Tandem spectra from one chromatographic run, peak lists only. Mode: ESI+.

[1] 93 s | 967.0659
Strong (over 20%): 922.0104 923.0113
Medium (5 to 20%): 80.9539 365.1054 367.1424 395.2008 440.9873 474.9972 548.5975 620.2974 637.8668 648.5799 650.8701 684.7870 696.8297 714.8115 723.2012 752.7925 774.5232 921.3834 922.9088 924.0204

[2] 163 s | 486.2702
Strong (over 20%): 126.0536 127.0877 155.0820 252.1357 312.1795 360.7050 380.2303 486.2716
Medium (5 to 20%): 129.1017 156.0879 186.1246 195.1154 201.1106 244.1307 283.1806 341.1858 342.1913 349.1844 381.2428 409.2409 409.7398 477.2798

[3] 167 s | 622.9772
Strong (over 20%): 157.0943 244.1304 331.1609
Medium (5 to 20%): 129.0679 129.1018 130.0749 137.9370 155.0821 185.0928 226.1165 227.1122 245.1358 372.1836 378.0703 380.1836 392.2230 392.7153 399.1189 424.2433 496.8883 529.2949 586.5350

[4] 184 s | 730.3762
Strong (over 20%): 127.0867 155.0825 244.1309 331.1652
Medium (5 to 20%): 127.0612 147.0778 195.1176 213.7608 226.1356 246.1360 252.1363 330.2148 332.1639 349.1839 409.7158 446.2247 521.5530 523.1567 571.2397 601.3049 636.2710 727.5106

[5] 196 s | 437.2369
Strong (over 20%): 437.2376
Medium (5 to 20%): 84.0788 92.0582 120.0849 129.1039 215.1410 242.1171 305.1009 315.1650 362.2039 399.8737
Weak (up to 5%): 86.0965 114.0660 127.0556 169.1003 197.1221 224.0987 237.7295 310.1388 310.1691 359.6698 398.2551

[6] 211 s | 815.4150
Strong (over 20%): 214.0923 323.1693 544.2992 815.4177
Medium (5 to 20%): 155.0784 157.1002 209.0871 275.1096 303.1110 323.6627 380.2299 408.6866 443.2443 567.8386 592.3212 607.3254 662.4329 722.2499 741.7561 770.3575 782.8380 788.4655

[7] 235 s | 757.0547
Strong (over 20%): 187.1085 665.3571
Medium (5 to 20%): 186.1624 226.1505 283.1371 343.1553 345.2095 401.2480 417.1080 420.6842 519.1949 536.7735 558.3007 654.2668 666.3728 666.7936 685.7180 697.3541 701.3282 721.8489 732.2632 754.3309

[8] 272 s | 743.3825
Strong (over 20%): 215.1407
Medium (5 to 20%): 86.1002 110.0781 120.0830 136.0739 200.1026 200.1485 211.1501 216.1410 229.1527 246.0922 282.1502 309.0157 310.1874 314.0962 328.2245 441.3209 468.8518 504.2615 568.8095 621.1784 634.3517

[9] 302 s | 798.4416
Strong (over 20%): 229.1546 373.1591 682.3605
Medium (5 to 20%): 84.0448 137.0837 148.8683 157.0146 202.1323 205.1135 226.1146 230.1560 244.1408 323.6552 401.7437 417.2134 549.3143 556.2658 600.8416 621.3072 637.8260 661.8339 663.3588

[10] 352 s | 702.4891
Strong (over 20%): 288.2916 289.2934
Medium (5 to 20%): 80.9521 87.0620 115.0851 120.0836 137.0858 155.0630 184.0750 216.1068 229.1516 242.1820 262.8875 276.1392 330.1138 347.2217 355.1300 398.2296 402.8364 432.0663 437.1968 454.1921

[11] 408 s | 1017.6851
Strong (over 20%): 496.3385 518.3204 522.3560 523.3595 1017.6828
Medium (5 to 20%): 104.1069 184.0750 485.2607 497.3441 498.3460 505.3603 519.3218 520.3218 524.3561 1014.6469
Weak (up to 5%): 185.0764 496.2012 496.5209 522.2250 522.5430 544.3366 947.7681

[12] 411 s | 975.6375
Strong (over 20%): 496.3412 497.3363 545.3330
Medium (5 to 20%): 104.1144 118.0857 184.0740 276.2746 340.2965 450.1974 482.2333 485.2537 496.4222 518.3273 519.3242 522.2251 522.3606 529.2441 534.3646 548.4111 696.3101 834.4690 911.4779

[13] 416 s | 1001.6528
Strong (over 20%): 522.3552 523.3588
Medium (5 to 20%): 86.1002 104.1059 184.0743 480.3063 480.3427 482.3680 504.3406 524.3735 544.3379
Weak (up to 5%): 136.0756 267.2957 283.1347 351.2487 432.1201 446.2753 482.3078 486.2842 523.3041 527.2205 959.7275

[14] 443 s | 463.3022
Strong (over 20%): 294.3151 463.3040
Medium (5 to 20%): 98.9824 108.0603 122.1069 124.0897 131.1197 132.0409 135.1172 185.0899 199.0945 237.1780 249.1829 270.3135 282.1604 328.2347 335.2258 344.1798 359.1646 369.8018 373.3270 461.2815

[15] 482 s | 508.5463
Strong (over 20%): 508.5457
Medium (5 to 20%): 97.1034 104.1088 105.0643 128.1030 138.0582 140.0683 168.1115 170.0967 183.1908 197.0768 233.1115 271.3175 301.1411 305.2567 312.3387 327.9464 336.1761 337.2485 354.1115 355.2383 505.3466

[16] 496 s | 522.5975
Strong (over 20%): 522.5942
Medium (5 to 20%): 104.1047 124.9969 132.1048 135.1171 187.0801 210.1575 213.0433 245.2352 269.2423 270.3213 284.2609 291.1730 321.2456 336.3000 339.3581 343.1956 387.2502 392.8012 399.1817 431.4255 460.2869

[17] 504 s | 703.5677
Strong (over 20%): 184.0756
Medium (5 to 20%): 89.1049 164.9258 169.0253 185.0748 203.1087 277.2602 321.2675 338.3011 362.3059 363.2146 364.2647 365.2328 373.2829 377.2705 377.3029 400.2394 420.1668 490.2242 561.5158 562.5259 605.5518

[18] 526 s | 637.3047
Strong (over 20%): 239.0429 286.3091 325.2654 337.0232 393.0839 525.1802 581.2416 582.2476 637.3026
Medium (5 to 20%): 164.9334 165.0534 279.1831 295.1041 301.1466 309.1696 333.2649 336.2565 359.2210 370.7465 509.5382 634.4921 635.5841

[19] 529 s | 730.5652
Strong (over 20%): 184.0744 591.5723
Medium (5 to 20%): 89.1087 109.1013 114.1360 116.8512 125.0081 134.0886 142.9023 335.2193 338.2565 353.2296 392.2947 416.2909 418.2937 587.5291 588.5446 589.5125 589.5497 592.5737 611.4276 730.5630

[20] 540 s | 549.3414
Strong (over 20%): 254.2890 377.1928 378.2323 437.2165 549.3396
Medium (5 to 20%): 95.0847 110.0594 152.1460 159.1165 198.1252 225.1293 228.0678 264.1621 264.2687 265.0707 267.1883 293.1814 378.2014 380.2802 434.2884 441.3002 546.3786

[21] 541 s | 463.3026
Strong (over 20%): 109.0669 109.1011 116.0660 124.1008 147.0573 149.0625 181.1599 183.1963 188.9337 190.0995 203.1738 208.1339 223.1354 254.2485 303.2701 351.1852 352.1767 373.1364 415.3232 421.3858 461.3585 463.3062

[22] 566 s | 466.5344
Strong (over 20%): 466.5348
Medium (5 to 20%): 86.0947 97.1015 151.0838 152.1509 179.0737 207.0627 215.0998 226.0818 242.2850 464.3116
Weak (up to 5%): 62.9250 93.0699 95.0866 123.0313 133.1030 189.1169 202.9387 235.1740 256.2713 284.2545 355.3548

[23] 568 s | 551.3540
Strong (over 20%): 185.0827 225.0740 377.3965 489.3197 549.3392 551.3536
Medium (5 to 20%): 133.0629 167.0675 169.0458 179.0710 197.0818 205.0879 207.0668 236.1290 250.1436 251.0915 269.1087 376.3998 437.2150 439.2314 490.3238 548.5737

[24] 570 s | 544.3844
Strong (over 20%): 133.0656 156.0656 161.0618 179.0707 185.0819 207.0671 225.0768 226.0848 376.3912
Medium (5 to 20%): 139.0363 166.0671 180.0716 189.0511 192.1660 222.1150 263.1287 264.1302 270.3199 273.2266 281.1407 291.2443 434.2544

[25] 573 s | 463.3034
Strong (over 20%): 277.1241 402.3852 463.3002
Medium (5 to 20%): 79.0496 123.1229 125.0741 132.0773 132.1025 141.0546 182.0518 216.1416 242.2888 250.7981 262.1110 281.1292 295.1517 321.2242 338.4066 352.1796 371.3282 417.3309 461.3475

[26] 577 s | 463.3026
Strong (over 20%): 463.3033
Medium (5 to 20%): 111.0877 119.0856 123.0973 123.1171 124.0839 141.0539 149.0308 179.1506 229.1074 242.2821 261.2556 264.0681 290.1698 312.3370 351.1811 353.1892 357.8356 397.2815 407.2396 428.5034 461.3614

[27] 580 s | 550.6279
Strong (over 20%): 184.0715 550.6307
Medium (5 to 20%): 101.0745 104.1148 106.0691 111.1212 133.0890 152.9732 167.0717 179.0761 179.1080 183.0760 200.0940 212.2316 221.1205 234.1096 249.1857 282.2466 458.3440 508.5370 509.5555 511.4868

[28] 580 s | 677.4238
Strong (over 20%): 292.3042 298.0965 505.2800 617.3976 675.4336 677.4178
Medium (5 to 20%): 124.8746 125.0435 135.1147 153.1355 168.1088 184.0728 232.0988 234.1353 260.1290 261.0775 282.9787 325.1121 333.1758 441.3163 577.5227 674.4562

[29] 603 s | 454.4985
Strong (over 20%): 254.2859 454.4986
Medium (5 to 20%): 109.1008 113.0108 121.0984 132.1032 133.1027 142.1260 161.1007 165.1297 198.2199 220.9194 225.1110 226.2550 227.2553 235.0577 240.2342 257.2578 273.0849 282.3113 406.3581 436.4815

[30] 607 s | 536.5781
Strong (over 20%): 268.2603 282.3115 310.3067 489.3130 536.5847
Medium (5 to 20%): 113.0955 117.0725 135.1169 143.0852 165.1289 264.2710 266.8600 268.2908 284.2956 322.9832 323.1976 343.3209 354.3809 365.3616 428.3469 455.4890 534.4161

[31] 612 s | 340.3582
Strong (over 20%): 86.0983 88.0760 107.0884 125.0024 184.0741 340.3585
Medium (5 to 20%): 93.0659 97.0622 97.1004 123.1194 137.1325 158.8031 175.0583 185.0898 223.2095 236.2453 237.2390 252.1315 256.2770 264.2765 284.2937 297.1495

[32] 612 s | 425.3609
Strong (over 20%): 324.3300 425.3623
Medium (5 to 20%): 95.0827 106.0876 107.0644 107.0850 111.1170 112.0704 132.1014 165.1631 184.0662 190.1295 191.1725 223.1144 238.0020 248.0919 252.1947 268.2588 311.0842 363.3543 369.2016 381.4437

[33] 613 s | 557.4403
Strong (over 20%): 124.0874 557.4418
Medium (5 to 20%): 86.0964 91.0537 98.1069 105.0704 110.0676 133.0845 138.1073 151.0274 166.1020 184.0704 229.1405 232.1231 253.0730 255.1994 270.2479 305.1664 311.2971 468.4084 474.2733 511.3613

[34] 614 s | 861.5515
Strong (over 20%): 322.0174 415.1763 416.1773 471.2368 527.2978 528.3107 581.2379 582.2501 675.3534 693.3711 858.5142
Medium (5 to 20%): 163.1138 219.0976 229.8362 415.2214 464.2747 473.2416 619.2960 637.3042 731.4173 731.4515 859.5486

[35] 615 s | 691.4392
Strong (over 20%): 184.0727 251.0889 519.2849 551.5059 631.4214 688.4745 691.4401
Medium (5 to 20%): 124.0828 177.1156 240.2425 253.1052 269.0999 270.1109 326.1703 477.4037 552.4951 579.3317 610.4670 628.1282 684.7441 688.6263 689.5765

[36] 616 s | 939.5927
Strong (over 20%): 582.2336 638.2883 939.6003
Medium (5 to 20%): 103.1273 206.1195 219.1680 415.1917 417.1846 471.2454 528.2950 529.3011 581.2349 583.3750 640.3129 693.3723 694.3708 750.4227 788.4697 806.5058 935.6710 937.5540 937.6660

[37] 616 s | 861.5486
Strong (over 20%): 415.1742 416.1755 471.2376 527.3024 528.2981 563.2317 581.2409 583.3837 637.3029 675.3574 861.5515
Medium (5 to 20%): 83.0508 151.0859 184.0699 472.2393 524.2705 527.2240 564.2245 582.2449 620.2994 731.4133 858.5189

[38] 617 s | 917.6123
Strong (over 20%): 415.1689 471.2397 472.2419 527.3013 528.2999 581.2390 582.2401 637.2930 638.2940 693.3553 731.4125 749.4195
Medium (5 to 20%): 416.1760 529.3026 563.2193 564.2214 583.3551 619.2905 675.3491 676.3508 694.3597 750.4306

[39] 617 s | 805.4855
Strong (over 20%): 184.0751 415.1779 471.2363 527.2958 528.3060
Medium (5 to 20%): 146.9849 149.0623 185.0726 416.1828 417.1827 471.2908 472.2443 563.2328 577.5085 581.2302 619.2991 662.6153 675.3409 676.3561 731.4172 749.5049 803.6620

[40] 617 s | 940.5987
Strong (over 20%): 940.5936
Medium (5 to 20%): 227.2038 256.2260 286.0164 415.1693 416.1825 417.1750 441.2287 472.2379 527.3010 584.3743 585.2491 617.3887 618.6637 620.3013 638.3007 639.3226 640.2929 677.3608 723.9594 929.1834 938.6039

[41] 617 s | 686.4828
Strong (over 20%): 213.0810 251.0921 252.1029 269.1037 325.1664
Medium (5 to 20%): 95.0846 118.0845 135.0824 172.1118 187.0746 216.0714 233.0826 240.0457 253.1046 279.1542 308.1512 308.2262 510.4984 519.3620 615.2322 628.4520 683.5900

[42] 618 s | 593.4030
Strong (over 20%): 213.0764 533.3808 591.3860 593.3989
Medium (5 to 20%): 86.0983 125.0881 151.1521 165.0942 211.0589 214.0785 215.0822 239.0245 252.2738 260.2063 264.2775 268.1704 305.1720 384.3846 419.2404 421.2523 477.3377 481.2809

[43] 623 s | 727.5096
Strong (over 20%): 184.0752 308.1600 587.5435
Medium (5 to 20%): 117.0553 125.0058 127.1171 185.0735 192.0833 207.1569 223.1025 247.1691 269.1035 273.1575 289.2259 305.1698 327.1836 340.2925 348.2481 404.2615 427.2161 639.4483 686.4464

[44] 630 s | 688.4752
Strong (over 20%): 251.0917 269.1037 308.1479 688.4728
Medium (5 to 20%): 86.0946 101.0721 102.0783 205.0859 223.0968 225.0738 233.0824 290.1389 309.1503 325.1678 381.2318 516.3246 579.3124 628.4576 629.4639 631.4051 686.4566 686.6598

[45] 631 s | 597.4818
Strong (over 20%): 207.0673 225.0770 264.1255
Medium (5 to 20%): 133.0655 161.0616 179.0697 181.0869 189.0553 192.1400 197.0820 226.0788 243.0893 262.1088 265.1307 281.1406 299.1479 488.3018 595.4595
Weak (up to 5%): 110.1011 190.1283 220.0961 355.2136

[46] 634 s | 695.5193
Strong (over 20%): 274.1430 302.1408 320.1503
Medium (5 to 20%): 109.0668 118.0877 186.1297 200.1081 204.0699 206.0933 225.0963 233.1176 236.0984 246.1469 262.1111 321.1515 376.2132 394.2235 433.2814 552.5007 692.3785 692.4534 693.4706

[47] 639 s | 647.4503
Strong (over 20%): 124.0852 262.2536 264.2655 535.3337 627.5861 647.4528
Medium (5 to 20%): 96.0446 125.0698 125.0970 127.1284 140.0837 150.1103 153.0914 169.0381 233.2270 250.2540 255.0789 257.1467 331.3319 475.3060 543.5154 645.4975

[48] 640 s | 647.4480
Strong (over 20%): 148.0859 264.2678 647.4542
Medium (5 to 20%): 107.0480 116.9413 125.0725 127.1262 195.0953 210.0769 226.0816 252.2737 265.2766 282.2817 346.2764 393.3610 497.3840 533.3676 535.3155 559.3860 632.6155 644.5281 645.6285

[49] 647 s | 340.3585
Strong (over 20%): 340.3587
Medium (5 to 20%): 89.0787 102.0911 107.0892 111.0396 114.0935 116.1046 130.1258 133.1076 140.1118 143.1710 177.1053 179.1349 184.0718 200.2048 203.1767 214.2144 237.1321 298.3126 304.2263 313.1671 324.2136

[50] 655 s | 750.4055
Strong (over 20%): 184.0755 695.1549 709.3744 710.3829 711.3788 748.5960
Medium (5 to 20%): 85.0995 101.0744 137.1300 185.0922 227.2007 228.2059 247.2094 400.1707 498.2303 605.5457 613.6350 664.4658 693.6358 709.4977 712.3764 713.4921

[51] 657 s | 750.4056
Strong (over 20%): 184.0767 709.3811 710.3821 711.3788 712.3834
Medium (5 to 20%): 107.0849 110.0738 191.0954 223.1054 275.1223 324.1522 335.2872 378.0965 474.3510 551.3842 604.5523 605.5475 606.5775 613.5568 661.3527 734.3994 747.5807

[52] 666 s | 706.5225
Strong (over 20%): 706.5208
Medium (5 to 20%): 133.0868 152.1116 165.1121 196.1101 206.0883 214.0572 273.1036 282.2838 310.1909 335.1310 359.0363 376.2940 396.1218 436.2768 440.2025 530.3818 579.2730 594.4023 595.3966 596.4030 608.3983

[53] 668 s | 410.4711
Strong (over 20%): 109.1022 186.1814 410.4751
Medium (5 to 20%): 101.0666 106.0681 125.0036 137.0977 141.0476 154.1335 184.0719 193.1953 211.1732 213.2379 222.2187 242.2804 256.1721 273.0197 310.2889 312.2248 351.1477 361.0581 364.2530

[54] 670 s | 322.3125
Strong (over 20%): 110.0619 135.0917 282.3151 322.3114
Medium (5 to 20%): 97.0642 98.0616 109.1062 115.0700 125.0814 141.0476 157.1017 165.0916 169.0664 196.0905 196.1183 199.1111 206.1282 207.0911 233.0902 234.0624 234.1506 263.1419

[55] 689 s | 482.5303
Strong (over 20%): 254.2837 482.5287
Medium (5 to 20%): 226.2559 230.2506 240.2659 258.2803 282.3149 464.5232 480.5516
Weak (up to 5%): 69.0565 85.1050 86.1051 203.0943 211.1449 212.2359 257.2709 258.3210 259.2811 283.3186 296.3312 466.5213 480.9461

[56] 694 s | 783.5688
Strong (over 20%): 184.0741
Medium (5 to 20%): 65.8905 84.0211 86.0964 96.0738 104.1027 146.9897 184.0231 185.0746 186.0755 319.1648 467.2579 569.6440 599.5020 599.5751 607.3834 625.5207 723.4970 724.4785 760.5861 763.2227 783.5591

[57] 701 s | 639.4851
Strong (over 20%): 211.0592 225.0768 264.2683
Medium (5 to 20%): 82.0665 86.0965 109.0636 131.1629 151.0740 181.0903 194.0611 207.0672 225.0248 226.0808 250.2571 252.2680 263.0163 264.1200 265.2740 266.2824 282.2771 284.2845 305.2880

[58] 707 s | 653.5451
Strong (over 20%): 207.0663 225.0769 243.0874
Medium (5 to 20%): 161.0596 179.0712 189.0560 197.0870 226.0804 236.1298 262.1081 264.1232 264.2682 355.2123
Weak (up to 5%): 133.0670 192.1390 244.0979 252.2741 265.1284 280.1149 282.2769 467.3381 632.6192

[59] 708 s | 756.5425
Strong (over 20%): 118.0866 184.0741 225.0776 756.5369
Medium (5 to 20%): 150.1250 185.0764 193.0158 221.0853 225.1136 243.0883 256.1371 265.1258 296.1158 299.0718 320.1511 321.1440 356.0708 361.0431 415.0378 467.3431 638.2581 711.9388

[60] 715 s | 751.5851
Strong (over 20%): 256.1316 292.1580 302.1400 320.1496 321.1571 338.1613
Medium (5 to 20%): 184.0796 185.1386 207.0999 220.0992 230.1619 275.1226 319.1508 320.2052 325.1053 357.1970 450.2809 606.5481 690.5258 733.6357 748.5408 749.5217

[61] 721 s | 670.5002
Strong (over 20%): 558.3781 670.5020
Medium (5 to 20%): 91.0594 118.0899 147.1151 150.0591 155.9925 164.1123 167.1104 221.1496 251.1383 276.1257 277.1175 309.2847 371.2709 392.3287 525.2863 559.3876 625.6003 630.3706 667.3760 667.4122

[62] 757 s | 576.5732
Strong (over 20%): 264.2733 536.5738 537.5797
Medium (5 to 20%): 109.1042 111.0857 116.0510 124.0919 138.1401 149.0964 196.1129 254.2861 266.1787 274.2166 283.1495 284.2913 285.2842 324.3602 361.3226 459.2472 516.5715 529.4178 573.3875

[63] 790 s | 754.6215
Strong (over 20%): 181.0537 184.0734 253.0710
Medium (5 to 20%): 101.0727 116.0810 124.0941 146.9802 167.1157 209.0830 228.9061 235.0601 255.0819 271.0794 349.2099 376.0706 383.2126 573.4874 579.5269 611.5652 697.4669 698.4787 751.5680

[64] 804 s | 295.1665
Strong (over 20%): 213.1155
Medium (5 to 20%): 77.0405 113.9617 115.9665 116.8725 116.9692 117.9584 118.0833 119.9583 133.9752 151.0981 170.0914 175.9192 190.9391 196.8630 214.1165 227.1407 237.1126 238.0816 241.1247 254.1447 295.1692

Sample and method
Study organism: Pseudomonas aeruginosa group
Acquired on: maXis
Health: cystic fibrosis
Material: sputum (uncultured)
Project: WinCF pH Experiments
Tags: cystic fibrosis
